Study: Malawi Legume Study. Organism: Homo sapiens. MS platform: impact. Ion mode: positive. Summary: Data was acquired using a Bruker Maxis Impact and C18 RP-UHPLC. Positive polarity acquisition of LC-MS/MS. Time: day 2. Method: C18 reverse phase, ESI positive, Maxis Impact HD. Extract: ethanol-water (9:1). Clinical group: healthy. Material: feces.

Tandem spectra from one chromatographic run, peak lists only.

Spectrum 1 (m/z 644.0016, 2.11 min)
mz 175.076 intens 30
mz 185.090 intens 31
mz 275.083 intens 30
mz 402.363 intens 27
mz 452.777 intens 25
mz 466.969 intens 33
mz 492.888 intens 26
mz 496.995 intens 26
mz 525.237 intens 29
mz 539.558 intens 29
mz 597.697 intens 30
mz 602.021 intens 100
mz 627.595 intens 42
mz 641.017 intens 44

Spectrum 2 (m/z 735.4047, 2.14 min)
mz 169.097 intens 24
mz 186.080 intens 6
mz 204.085 intens 11
mz 266.150 intens 9
mz 274.142 intens 19
mz 294.189 intens 7
mz 365.217 intens 20
mz 371.193 intens 61
mz 372.183 intens 16
mz 384.207 intens 9
mz 664.370 intens 11
mz 665.373 intens 11
mz 689.765 intens 7
mz 735.405 intens 100

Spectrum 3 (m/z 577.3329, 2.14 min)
mz 141.100 intens 33
mz 169.101 intens 27
mz 195.111 intens 19
mz 213.126 intens 100
mz 244.971 intens 12
mz 266.157 intens 12
mz 267.151 intens 15
mz 284.988 intens 17
mz 298.183 intens 11
mz 337.223 intens 24
mz 365.222 intens 25
mz 426.078 intens 11
mz 506.294 intens 10
mz 575.266 intens 13

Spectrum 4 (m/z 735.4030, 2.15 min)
mz 141.100 intens 5
mz 167.119 intens 5
mz 169.096 intens 13
mz 266.151 intens 5
mz 267.158 intens 3
mz 274.137 intens 14
mz 294.179 intens 5
mz 337.222 intens 8
mz 365.217 intens 5
mz 366.222 intens 3
mz 371.191 intens 49
mz 372.189 intens 9
mz 664.365 intens 7
mz 735.403 intens 100

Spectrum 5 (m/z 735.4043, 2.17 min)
mz 141.103 intens 8
mz 169.098 intens 14
mz 171.116 intens 3
mz 195.114 intens 4
mz 266.150 intens 14
mz 266.186 intens 3
mz 274.141 intens 18
mz 337.224 intens 7
mz 365.221 intens 9
mz 371.191 intens 58
mz 372.196 intens 13
mz 373.196 intens 4
mz 664.365 intens 4
mz 735.405 intens 100

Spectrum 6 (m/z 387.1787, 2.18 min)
mz 136.924 intens 10
mz 162.055 intens 9
mz 185.127 intens 9
mz 207.088 intens 9
mz 224.097 intens 9
mz 228.146 intens 10
mz 270.182 intens 9
mz 294.150 intens 10
mz 308.137 intens 9
mz 336.669 intens 10
mz 341.221 intens 9
mz 370.146 intens 10
mz 378.677 intens 10
mz 387.182 intens 100

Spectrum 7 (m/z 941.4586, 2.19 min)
mz 167.121 intens 13
mz 212.103 intens 19
mz 242.081 intens 14
mz 260.085 intens 19
mz 294.183 intens 55
mz 377.219 intens 19
mz 395.229 intens 26
mz 514.291 intens 13
mz 515.296 intens 13
mz 611.344 intens 44
mz 612.326 intens 21
mz 624.294 intens 18
mz 725.349 intens 41
mz 941.462 intens 100

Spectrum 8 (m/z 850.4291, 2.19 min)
mz 141.101 intens 14
mz 169.095 intens 13
mz 199.110 intens 13
mz 267.157 intens 16
mz 274.101 intens 13
mz 365.224 intens 20
mz 462.260 intens 21
mz 486.229 intens 71
mz 487.222 intens 48
mz 488.233 intens 19
mz 599.327 intens 15
mz 662.248 intens 12
mz 779.392 intens 16
mz 850.441 intens 100

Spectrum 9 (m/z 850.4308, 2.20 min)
mz 137.989 intens 13
mz 141.101 intens 17
mz 169.097 intens 20
mz 195.115 intens 20
mz 204.088 intens 16
mz 211.143 intens 15
mz 266.153 intens 44
mz 266.186 intens 14
mz 267.153 intens 12
mz 391.244 intens 19
mz 462.278 intens 14
mz 486.220 intens 100
mz 487.224 intens 19
mz 850.438 intens 77

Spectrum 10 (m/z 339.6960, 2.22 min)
mz 141.102 intens 100
mz 169.096 intens 66
mz 217.120 intens 37
mz 266.148 intens 17
mz 266.187 intens 18
mz 294.182 intens 37
mz 295.172 intens 38
mz 296.159 intens 45
mz 297.167 intens 14
mz 314.165 intens 36
mz 330.692 intens 32
mz 337.105 intens 19
mz 337.224 intens 17
mz 338.112 intens 34

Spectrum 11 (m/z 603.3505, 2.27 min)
mz 126.053 intens 10
mz 195.115 intens 27
mz 197.131 intens 13
mz 204.087 intens 12
mz 213.119 intens 16
mz 294.176 intens 17
mz 337.100 intens 23
mz 363.240 intens 28
mz 372.055 intens 10
mz 391.233 intens 37
mz 500.751 intens 10
mz 506.293 intens 20
mz 507.295 intens 14
mz 603.352 intens 100

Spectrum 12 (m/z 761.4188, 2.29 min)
mz 127.086 intens 10
mz 128.086 intens 5
mz 155.082 intens 18
mz 195.111 intens 9
mz 217.119 intens 19
mz 252.134 intens 13
mz 266.190 intens 6
mz 314.171 intens 34
mz 315.175 intens 7
mz 349.187 intens 8
mz 420.266 intens 6
mz 448.252 intens 14
mz 607.341 intens 8
mz 761.418 intens 100

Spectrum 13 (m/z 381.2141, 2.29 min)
mz 127.086 intens 90
mz 136.076 intens 60
mz 155.081 intens 77
mz 167.119 intens 25
mz 169.133 intens 22
mz 199.105 intens 22
mz 217.118 intens 60
mz 223.108 intens 100
mz 251.105 intens 41
mz 252.103 intens 32
mz 252.135 intens 39
mz 266.188 intens 25
mz 273.159 intens 24
mz 314.173 intens 83

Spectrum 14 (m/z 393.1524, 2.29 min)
mz 216.038 intens 9
mz 216.088 intens 100
mz 217.092 intens 16
mz 225.071 intens 8
mz 228.145 intens 7
mz 230.105 intens 8
mz 240.089 intens 33
mz 246.102 intens 14
mz 267.941 intens 7
mz 300.108 intens 84
mz 301.112 intens 19
mz 361.137 intens 8
mz 375.139 intens 8
mz 393.154 intens 86

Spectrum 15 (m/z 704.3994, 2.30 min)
mz 126.054 intens 13
mz 195.112 intens 28
mz 204.087 intens 7
mz 217.120 intens 27
mz 294.172 intens 9
mz 314.169 intens 59
mz 315.176 intens 22
mz 363.237 intens 14
mz 391.231 intens 37
mz 392.243 intens 11
mz 607.346 intens 18
mz 608.350 intens 8
mz 644.021 intens 26
mz 704.399 intens 100

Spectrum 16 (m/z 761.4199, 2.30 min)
mz 127.087 intens 6
mz 140.069 intens 5
mz 155.082 intens 14
mz 195.113 intens 9
mz 217.118 intens 9
mz 252.135 intens 13
mz 294.182 intens 4
mz 314.171 intens 40
mz 315.175 intens 5
mz 349.190 intens 9
mz 420.261 intens 5
mz 448.254 intens 10
mz 607.349 intens 5
mz 761.421 intens 100

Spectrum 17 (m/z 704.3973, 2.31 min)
mz 126.056 intens 15
mz 169.133 intens 10
mz 195.112 intens 25
mz 217.115 intens 18
mz 294.178 intens 11
mz 314.169 intens 54
mz 363.244 intens 14
mz 391.233 intens 18
mz 392.232 intens 15
mz 602.017 intens 9
mz 607.331 intens 22
mz 608.350 intens 9
mz 644.011 intens 21
mz 704.403 intens 100

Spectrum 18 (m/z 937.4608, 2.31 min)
mz 185.056 intens 12
mz 195.113 intens 12
mz 212.141 intens 11
mz 217.117 intens 30
mz 242.081 intens 15
mz 294.183 intens 49
mz 295.185 intens 10
mz 314.169 intens 67
mz 409.203 intens 10
mz 596.309 intens 12
mz 607.350 intens 40
mz 608.346 intens 19
mz 624.291 intens 18
mz 937.465 intens 100

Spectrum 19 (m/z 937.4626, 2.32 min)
mz 169.133 intens 9
mz 195.111 intens 21
mz 217.118 intens 31
mz 294.182 intens 55
mz 295.185 intens 10
mz 296.175 intens 8
mz 314.172 intens 100
mz 315.176 intens 23
mz 497.233 intens 8
mz 607.349 intens 47
mz 608.344 intens 16
mz 624.291 intens 14
mz 625.307 intens 8
mz 937.463 intens 92

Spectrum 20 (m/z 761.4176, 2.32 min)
mz 138.056 intens 8
mz 155.083 intens 27
mz 195.113 intens 11
mz 204.087 intens 10
mz 217.117 intens 17
mz 252.137 intens 21
mz 266.188 intens 7
mz 314.169 intens 64
mz 349.185 intens 17
mz 420.257 intens 7
mz 448.255 intens 13
mz 607.341 intens 9
mz 608.353 intens 8
mz 761.419 intens 100

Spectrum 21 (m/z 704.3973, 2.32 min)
mz 126.053 intens 17
mz 127.058 intens 9
mz 195.111 intens 12
mz 217.117 intens 12
mz 294.177 intens 15
mz 314.174 intens 42
mz 363.232 intens 16
mz 391.233 intens 20
mz 392.253 intens 9
mz 427.394 intens 8
mz 607.283 intens 13
mz 607.343 intens 19
mz 644.009 intens 25
mz 704.399 intens 100

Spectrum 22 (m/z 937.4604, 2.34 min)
mz 185.060 intens 7
mz 195.114 intens 8
mz 204.083 intens 12
mz 212.143 intens 10
mz 217.118 intens 47
mz 260.090 intens 10
mz 294.181 intens 27
mz 295.183 intens 8
mz 314.170 intens 100
mz 315.177 intens 13
mz 607.343 intens 34
mz 624.298 intens 18
mz 625.304 intens 10
mz 937.458 intens 93

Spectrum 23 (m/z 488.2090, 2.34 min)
mz 141.074 intens 10
mz 165.108 intens 10
mz 231.097 intens 15
mz 242.075 intens 10
mz 301.062 intens 13
mz 346.115 intens 11
mz 358.683 intens 13
mz 365.158 intens 12
mz 371.161 intens 14
mz 380.159 intens 11
mz 380.675 intens 11
mz 382.681 intens 10
mz 479.225 intens 11
mz 488.207 intens 100

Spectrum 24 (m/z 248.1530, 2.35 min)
mz 112.112 intens 17
mz 113.072 intens 5
mz 129.140 intens 8
mz 155.117 intens 35
mz 167.087 intens 6
mz 172.143 intens 5
mz 182.080 intens 6
mz 211.112 intens 5
mz 225.092 intens 96
mz 226.096 intens 17
mz 227.096 intens 5
mz 229.204 intens 45
mz 240.139 intens 11
mz 248.155 intens 100

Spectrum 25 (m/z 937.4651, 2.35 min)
mz 195.114 intens 16
mz 212.142 intens 11
mz 217.118 intens 33
mz 267.145 intens 9
mz 294.182 intens 26
mz 314.172 intens 100
mz 364.129 intens 8
mz 428.178 intens 9
mz 597.318 intens 8
mz 607.350 intens 33
mz 608.353 intens 18
mz 624.291 intens 19
mz 625.294 intens 10
mz 937.460 intens 89

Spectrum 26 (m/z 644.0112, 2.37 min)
mz 171.149 intens 5
mz 261.997 intens 5
mz 327.214 intens 5
mz 332.159 intens 5
mz 404.000 intens 4
mz 430.438 intens 4
mz 444.231 intens 5
mz 492.665 intens 6
mz 602.029 intens 10
mz 621.784 intens 5
mz 641.003 intens 12
mz 642.302 intens 5
mz 642.492 intens 5
mz 644.017 intens 100

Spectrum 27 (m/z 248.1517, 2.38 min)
mz 112.111 intens 8
mz 115.103 intens 3
mz 119.049 intens 14
mz 129.141 intens 4
mz 155.117 intens 20
mz 182.071 intens 4
mz 207.078 intens 4
mz 225.091 intens 78
mz 226.095 intens 9
mz 227.148 intens 7
mz 229.203 intens 37
mz 230.207 intens 9
mz 240.137 intens 5
mz 248.152 intens 100

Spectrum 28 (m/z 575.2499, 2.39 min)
mz 75.043 intens 100
mz 126.053 intens 39
mz 169.077 intens 27
mz 169.096 intens 20
mz 213.125 intens 50
mz 245.115 intens 35
mz 273.135 intens 19
mz 342.171 intens 37
mz 365.212 intens 25
mz 428.699 intens 25
mz 462.276 intens 18
mz 502.221 intens 49
mz 503.224 intens 29
mz 572.300 intens 20

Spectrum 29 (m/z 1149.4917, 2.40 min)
mz 155.080 intens 13
mz 245.115 intens 12
mz 301.134 intens 21
mz 342.165 intens 100
mz 343.161 intens 20
mz 399.195 intens 28
mz 424.164 intens 15
mz 800.354 intens 16
mz 801.371 intens 24
mz 1003.431 intens 37
mz 1004.426 intens 18
mz 1005.464 intens 14
mz 1095.491 intens 14
mz 1149.485 intens 41

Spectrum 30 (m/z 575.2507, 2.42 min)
mz 75.042 intens 78
mz 126.054 intens 77
mz 155.087 intens 53
mz 186.079 intens 62
mz 204.087 intens 85
mz 213.124 intens 87
mz 245.117 intens 63
mz 342.162 intens 57
mz 343.171 intens 52
mz 365.226 intens 66
mz 366.224 intens 49
mz 399.194 intens 61
mz 502.225 intens 56
mz 502.717 intens 100

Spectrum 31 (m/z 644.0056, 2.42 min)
mz 97.027 intens 5
mz 104.055 intens 5
mz 130.114 intens 6
mz 186.074 intens 7
mz 204.089 intens 10
mz 329.187 intens 5
mz 419.147 intens 6
mz 442.229 intens 7
mz 511.745 intens 9
mz 512.141 intens 5
mz 552.708 intens 6
mz 613.301 intens 5
mz 640.997 intens 17
mz 644.010 intens 100

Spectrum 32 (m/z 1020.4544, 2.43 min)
mz 186.077 intens 15
mz 213.123 intens 68
mz 270.148 intens 25
mz 273.132 intens 15
mz 301.132 intens 12
mz 371.194 intens 26
mz 402.184 intens 27
mz 495.078 intens 10
mz 557.277 intens 14
mz 605.260 intens 10
mz 671.318 intens 31
mz 874.394 intens 21
mz 875.394 intens 11
mz 1020.454 intens 100

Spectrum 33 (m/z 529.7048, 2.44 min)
mz 75.037 intens 8
mz 126.056 intens 15
mz 130.062 intens 13
mz 274.140 intens 12
mz 293.054 intens 8
mz 337.122 intens 10
mz 347.116 intens 9
mz 397.151 intens 11
mz 430.703 intens 8
mz 432.097 intens 8
mz 456.672 intens 36
mz 457.176 intens 28
mz 525.982 intens 9
mz 529.709 intens 100

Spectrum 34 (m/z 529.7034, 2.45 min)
mz 136.079 intens 12
mz 199.115 intens 9
mz 351.114 intens 8
mz 375.172 intens 10
mz 379.154 intens 10
mz 396.658 intens 11
mz 403.190 intens 10
mz 408.144 intens 20
mz 417.691 intens 9
mz 456.673 intens 80
mz 457.181 intens 53
mz 457.340 intens 11
mz 457.680 intens 19
mz 529.705 intens 100

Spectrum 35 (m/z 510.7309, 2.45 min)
mz 75.044 intens 100
mz 125.062 intens 12
mz 126.053 intens 54
mz 204.089 intens 21
mz 213.125 intens 70
mz 214.132 intens 19
mz 273.133 intens 13
mz 331.194 intens 13
mz 331.224 intens 13
mz 379.024 intens 13
mz 384.170 intens 13
mz 409.169 intens 12
mz 438.199 intens 17
mz 441.170 intens 12

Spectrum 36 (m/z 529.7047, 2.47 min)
mz 126.058 intens 12
mz 130.064 intens 21
mz 255.074 intens 11
mz 255.122 intens 13
mz 283.152 intens 16
mz 337.109 intens 13
mz 369.102 intens 12
mz 396.137 intens 13
mz 408.157 intens 17
mz 447.682 intens 17
mz 456.676 intens 89
mz 457.176 intens 73
mz 457.675 intens 21
mz 529.704 intens 100

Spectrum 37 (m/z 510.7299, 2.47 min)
mz 75.043 intens 100
mz 117.076 intens 11
mz 126.056 intens 25
mz 170.075 intens 12
mz 186.078 intens 17
mz 204.085 intens 32
mz 213.124 intens 41
mz 273.132 intens 18
mz 371.194 intens 13
mz 415.400 intens 15
mz 437.696 intens 25
mz 438.199 intens 16
mz 501.195 intens 15
mz 508.765 intens 11

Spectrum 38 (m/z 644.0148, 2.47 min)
mz 76.047 intens 8
mz 109.027 intens 8
mz 126.057 intens 10
mz 211.142 intens 12
mz 213.124 intens 17
mz 325.109 intens 10
mz 502.971 intens 10
mz 567.776 intens 8
mz 572.756 intens 8
mz 602.028 intens 13
mz 612.223 intens 8
mz 641.012 intens 22
mz 642.381 intens 14
mz 644.013 intens 100

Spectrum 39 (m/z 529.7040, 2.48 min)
mz 75.045 intens 10
mz 229.098 intens 10
mz 295.109 intens 12
mz 341.102 intens 9
mz 346.145 intens 13
mz 389.674 intens 12
mz 396.650 intens 15
mz 396.944 intens 12
mz 408.148 intens 12
mz 448.150 intens 9
mz 456.016 intens 12
mz 456.680 intens 100
mz 457.180 intens 24
mz 529.704 intens 46

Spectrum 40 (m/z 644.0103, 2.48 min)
mz 161.096 intens 7
mz 213.121 intens 12
mz 234.140 intens 7
mz 247.154 intens 6
mz 366.141 intens 6
mz 388.135 intens 7
mz 412.215 intens 6
mz 485.506 intens 6
mz 517.995 intens 6
mz 538.256 intens 9
mz 602.030 intens 10
mz 640.998 intens 12
mz 641.515 intens 7
mz 644.013 intens 100

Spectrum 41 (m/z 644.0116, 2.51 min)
mz 197.992 intens 5
mz 211.149 intens 5
mz 213.124 intens 19
mz 228.095 intens 7
mz 334.087 intens 5
mz 495.736 intens 7
mz 539.280 intens 6
mz 552.743 intens 5
mz 582.028 intens 6
mz 602.028 intens 5
mz 615.830 intens 7
mz 635.269 intens 5
mz 641.000 intens 10
mz 644.014 intens 100

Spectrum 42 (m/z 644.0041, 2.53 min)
mz 136.071 intens 10
mz 202.120 intens 8
mz 213.124 intens 19
mz 229.159 intens 11
mz 274.089 intens 8
mz 281.955 intens 9
mz 285.022 intens 9
mz 352.024 intens 8
mz 406.483 intens 9
mz 532.209 intens 10
mz 625.227 intens 11
mz 641.009 intens 9
mz 641.498 intens 15
mz 644.008 intens 100

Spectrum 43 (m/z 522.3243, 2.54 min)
mz 121.063 intens 8
mz 165.013 intens 9
mz 179.071 intens 8
mz 183.146 intens 13
mz 195.111 intens 28
mz 215.138 intens 24
mz 312.189 intens 34
mz 313.197 intens 17
mz 314.165 intens 10
mz 388.675 intens 11
mz 409.198 intens 14
mz 448.688 intens 10
mz 500.741 intens 9
mz 522.328 intens 100

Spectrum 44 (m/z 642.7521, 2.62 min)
mz 137.071 intens 28
mz 171.111 intens 29
mz 213.117 intens 37
mz 314.179 intens 48
mz 348.126 intens 26
mz 413.097 intens 26
mz 442.680 intens 24
mz 444.170 intens 36
mz 498.208 intens 24
mz 523.217 intens 31
mz 569.710 intens 38
mz 570.228 intens 29
mz 602.036 intens 68
mz 642.759 intens 100

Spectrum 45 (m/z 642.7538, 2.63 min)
mz 179.007 intens 48
mz 213.122 intens 76
mz 215.100 intens 44
mz 292.859 intens 43
mz 334.106 intens 61
mz 381.087 intens 39
mz 388.140 intens 39
mz 448.139 intens 40
mz 509.700 intens 71
mz 521.507 intens 51
mz 590.762 intens 48
mz 602.024 intens 87
mz 640.990 intens 49
mz 642.762 intens 100

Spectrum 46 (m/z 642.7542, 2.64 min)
mz 84.077 intens 11
mz 213.123 intens 47
mz 285.097 intens 12
mz 288.086 intens 12
mz 314.161 intens 15
mz 344.100 intens 13
mz 353.949 intens 16
mz 469.269 intens 13
mz 480.071 intens 13
mz 602.021 intens 37
mz 603.016 intens 15
mz 622.027 intens 13
mz 640.994 intens 17
mz 642.748 intens 100

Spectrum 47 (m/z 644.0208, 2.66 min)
mz 213.124 intens 12
mz 326.027 intens 10
mz 327.669 intens 8
mz 415.986 intens 10
mz 426.806 intens 9
mz 431.856 intens 8
mz 468.176 intens 11
mz 569.712 intens 10
mz 570.235 intens 9
mz 571.734 intens 8
mz 602.032 intens 14
mz 641.000 intens 8
mz 641.148 intens 9
mz 644.013 intens 100

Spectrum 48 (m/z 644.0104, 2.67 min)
mz 143.087 intens 5
mz 290.927 intens 6
mz 302.126 intens 6
mz 341.113 intens 5
mz 412.030 intens 6
mz 450.670 intens 5
mz 495.049 intens 6
mz 546.189 intens 5
mz 570.219 intens 8
mz 602.015 intens 13
mz 622.029 intens 9
mz 640.311 intens 7
mz 641.002 intens 8
mz 644.010 intens 100

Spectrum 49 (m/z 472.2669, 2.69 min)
mz 137.059 intens 83
mz 163.893 intens 35
mz 195.050 intens 26
mz 205.140 intens 37
mz 206.117 intens 100
mz 207.121 intens 29
mz 235.150 intens 24
mz 236.129 intens 74
mz 277.187 intens 29
mz 308.994 intens 28
mz 314.176 intens 37
mz 402.997 intens 29
mz 427.221 intens 26
mz 455.252 intens 53

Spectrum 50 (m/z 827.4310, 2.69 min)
mz 195.116 intens 14
mz 197.047 intens 10
mz 203.054 intens 14
mz 217.116 intens 43
mz 314.171 intens 100
mz 315.175 intens 32
mz 352.901 intens 12
mz 353.189 intens 9
mz 365.223 intens 12
mz 369.221 intens 10
mz 400.206 intens 9
mz 454.964 intens 11
mz 644.020 intens 10
mz 683.310 intens 12

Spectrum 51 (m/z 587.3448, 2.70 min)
mz 101.071 intens 26
mz 196.147 intens 12
mz 197.125 intens 14
mz 201.125 intens 29
mz 229.118 intens 20
mz 339.171 intens 14
mz 340.169 intens 12
mz 341.211 intens 15
mz 357.179 intens 57
mz 359.226 intens 16
mz 452.243 intens 11
mz 470.259 intens 42
mz 569.337 intens 20
mz 587.344 intens 100

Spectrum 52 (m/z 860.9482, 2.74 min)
mz 126.054 intens 11
mz 169.097 intens 12
mz 175.039 intens 9
mz 266.190 intens 13
mz 314.182 intens 9
mz 371.194 intens 100
mz 372.198 intens 17
mz 375.950 intens 8
mz 432.052 intens 8
mz 569.733 intens 9
mz 611.240 intens 10
mz 656.310 intens 9
mz 714.996 intens 11
mz 848.897 intens 14

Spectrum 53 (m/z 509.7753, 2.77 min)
mz 169.135 intens 8
mz 173.095 intens 11
mz 187.108 intens 100
mz 188.118 intens 8
mz 197.127 intens 12
mz 249.019 intens 8
mz 250.035 intens 8
mz 310.150 intens 9
mz 348.125 intens 9
mz 359.974 intens 10
mz 371.148 intens 9
mz 395.119 intens 8
mz 395.225 intens 8
mz 507.226 intens 12

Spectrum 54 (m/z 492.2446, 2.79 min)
mz 140.064 intens 5
mz 159.087 intens 10
mz 178.093 intens 4
mz 211.144 intens 5
mz 226.112 intens 4
mz 233.085 intens 6
mz 325.708 intens 5
mz 361.150 intens 5
mz 362.129 intens 6
mz 379.169 intens 19
mz 380.161 intens 7
mz 390.975 intens 5
mz 444.081 intens 4
mz 492.241 intens 100

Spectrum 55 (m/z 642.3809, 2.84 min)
mz 187.108 intens 85
mz 213.122 intens 24
mz 214.155 intens 39
mz 242.150 intens 37
mz 315.200 intens 24
mz 325.151 intens 24
mz 326.186 intens 32
mz 424.345 intens 24
mz 455.185 intens 23
mz 456.281 intens 59
mz 602.015 intens 25
mz 624.374 intens 24
mz 625.366 intens 26
mz 642.376 intens 100

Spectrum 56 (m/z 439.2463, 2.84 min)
mz 91.053 intens 17
mz 119.048 intens 35
mz 120.084 intens 15
mz 147.043 intens 100
mz 148.047 intens 34
mz 204.104 intens 67
mz 229.156 intens 20
mz 274.187 intens 15
mz 275.180 intens 26
mz 292.201 intens 48
mz 312.171 intens 15
mz 421.223 intens 20
mz 437.226 intens 23
mz 439.245 intens 57

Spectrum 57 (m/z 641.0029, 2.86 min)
mz 204.085 intens 52
mz 307.180 intens 59
mz 439.066 intens 63
mz 487.242 intens 54
mz 496.994 intens 63
mz 522.095 intens 56
mz 539.551 intens 63
mz 552.607 intens 61
mz 559.204 intens 54
mz 596.952 intens 57
mz 601.841 intens 56
mz 602.022 intens 100
mz 625.273 intens 65
mz 641.000 intens 89

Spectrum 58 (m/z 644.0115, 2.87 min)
mz 75.045 intens 7
mz 173.091 intens 7
mz 287.954 intens 7
mz 323.076 intens 8
mz 336.691 intens 7
mz 346.400 intens 7
mz 367.241 intens 8
mz 437.193 intens 7
mz 442.700 intens 8
mz 563.696 intens 7
mz 602.019 intens 9
mz 641.011 intens 18
mz 641.499 intens 10
mz 644.012 intens 100

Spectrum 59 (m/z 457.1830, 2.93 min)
mz 136.072 intens 4
mz 164.069 intens 10
mz 172.087 intens 4
mz 186.066 intens 3
mz 228.074 intens 7
mz 260.132 intens 2
mz 271.081 intens 5
mz 272.082 intens 3
mz 297.059 intens 3
mz 314.087 intens 8
mz 332.099 intens 100
mz 333.101 intens 17
mz 333.150 intens 2
mz 457.182 intens 12

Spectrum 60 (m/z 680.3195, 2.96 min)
mz 75.045 intens 33
mz 126.053 intens 11
mz 186.080 intens 18
mz 204.089 intens 26
mz 227.094 intens 12
mz 229.153 intens 100
mz 301.138 intens 12
mz 353.188 intens 10
mz 552.306 intens 13
mz 598.804 intens 24
mz 605.253 intens 15
mz 607.295 intens 63
mz 607.797 intens 71
mz 609.326 intens 12
